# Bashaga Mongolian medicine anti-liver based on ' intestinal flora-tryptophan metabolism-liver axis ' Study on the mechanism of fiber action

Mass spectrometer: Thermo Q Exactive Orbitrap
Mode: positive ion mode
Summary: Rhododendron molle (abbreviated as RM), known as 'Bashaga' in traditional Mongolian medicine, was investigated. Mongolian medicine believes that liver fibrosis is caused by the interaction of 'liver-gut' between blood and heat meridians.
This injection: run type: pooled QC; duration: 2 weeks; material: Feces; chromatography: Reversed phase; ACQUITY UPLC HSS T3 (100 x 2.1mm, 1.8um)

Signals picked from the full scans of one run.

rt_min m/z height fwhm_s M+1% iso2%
6.56 612.3225 6.2e5 28 - -
6.56 631.3591 5.3e5 15 - -
6.56 337.2737 4.0e5 13 - -
6.56 473.3634 2.0e5 13 - -
6.56 599.3929 1.8e5 9 - -
6.56 421.3179 1.8e5 15 - -
6.56 447.3109 1.6e5 24 - -
6.56 100.0145 1.5e5 15 - -
6.59 326.3783 2.1e6 9 26 -
6.59 251.1280 1.0e6 9 - -
6.59 516.4418 6.2e5 7 - -
6.59 219.1745 5.9e5 13 - -
6.59 260.1291 4.6e5 9 - -
6.59 665.4592 4.0e5 11 - -
6.59 200.2278 4.0e5 80 - -
6.59 289.6288 4.0e5 11 - -
6.59 269.1154 3.9e5 13 - -
6.59 494.1972 3.7e5 9 - -
6.59 391.3364 3.4e5 9 - -
6.59 537.2236 3.0e5 13 - -
6.59 110.0680 2.9e5 11 - -
6.59 280.6423 2.4e5 13 - -
6.59 484.2420 2.3e5 13 - -
6.59 517.3506 2.2e5 39 - -
6.59 586.3591 2.1e5 11 - -
6.59 429.3000 2.0e5 26 - -
6.59 496.1966 1.9e5 11 - -
6.59 661.4054 1.9e5 17 - -
6.63 325.2375 1.6e6 9 - -
6.63 445.3681 1.4e6 9 - -
6.63 268.1154 1.3e6 11 27 -
6.63 277.1802 5.3e5 11 - -
6.63 307.2270 3.9e5 7 - -
6.63 148.1334 3.7e5 20 - -
6.63 331.2068 3.4e5 33 - -
6.63 233.1903 3.1e5 11 - -
6.63 265.1801 2.9e5 30 - -
6.63 674.4680 2.8e5 9 - -
6.63 573.3176 2.8e5 33 - -
6.63 164.0671 2.4e5 126 - -
6.63 309.2427 2.1e5 11 - -
6.63 191.1796 2.0e5 15 - -
6.63 500.3435 1.9e5 17 - -
6.63 201.2353 1.8e5 33 - -
6.63 200.2500 1.8e5 24 - -
6.63 136.0620 1.7e5 30 - -
6.63 130.1541 1.6e5 20 - -
6.63 256.3000 1.6e5 13 - -
6.63 515.2978 1.5e5 13 - -
6.63 205.1226 1.4e5 13 - -
6.63 339.2521 1.4e5 15 - -
6.66 353.2689 2.3e6 13 23 -
6.66 300.3264 1.3e6 9 21 -
6.66 260.0743 1.2e6 7 - -
6.66 393.2615 9.9e5 11 - -
6.66 455.3159 6.5e5 13 27 -
6.66 128.1437 5.2e5 13 - -
6.66 112.5201 4.5e5 30 - -
6.66 261.2216 3.4e5 11 - -
6.66 278.1964 2.6e5 24 - -
6.66 220.1546 2.4e5 17 - -
6.66 335.2581 1.8e5 22 - -
6.70 457.3680 2.2e6 15 35 -
6.70 439.3574 1.9e6 15 34 -
6.70 482.3245 8.2e5 15 - -
6.70 337.2373 5.0e5 9 - -
6.70 199.9757 4.4e5 13 - -
6.70 333.2054 1.8e5 13 - -
6.70 319.2270 1.7e5 13 - -
6.74 544.3404 1.1e6 9 33 -
6.74 421.3468 6.1e5 15 35 -
6.74 591.3353 3.4e5 13 - -
6.74 656.3489 2.5e5 13 - -
6.74 305.2476 1.9e5 30 - -
6.74 349.2374 1.7e5 22 - -
6.77 459.3471 1.2e6 9 - -
6.77 177.1640 7.7e5 13 - -
6.77 436.2824 7.2e5 11 - -
6.77 330.3367 7.0e5 9 - -
6.77 170.0967 6.9e5 11 - -
6.77 316.3212 6.6e5 9 - -
6.77 323.1279 3.3e5 6 - -
6.81 423.3260 2.0e6 17 27 -
6.81 582.3427 1.5e6 11 35 -
6.81 195.1383 1.4e6 11 - -
6.81 229.1953 1.4e6 9 - -
6.81 221.1538 1.2e6 11 - -
6.81 189.1640 1.2e6 11 - -
6.81 247.1695 9.4e5 11 - -
6.81 161.1327 8.6e5 11 - -
6.81 257.1539 8.6e5 9 36 -
6.81 203.1797 8.5e5 11 - -
6.81 201.1639 8.5e5 11 - -
6.81 261.1851 8.1e5 15 - -
6.81 147.1170 7.8e5 11 - -
6.81 411.3602 7.4e5 13 40 -
6.81 133.1015 7.2e5 11 - -
6.81 207.1382 6.4e5 9 - -
6.81 415.3210 5.7e5 30 32 -
6.81 301.2162 5.7e5 11 - -
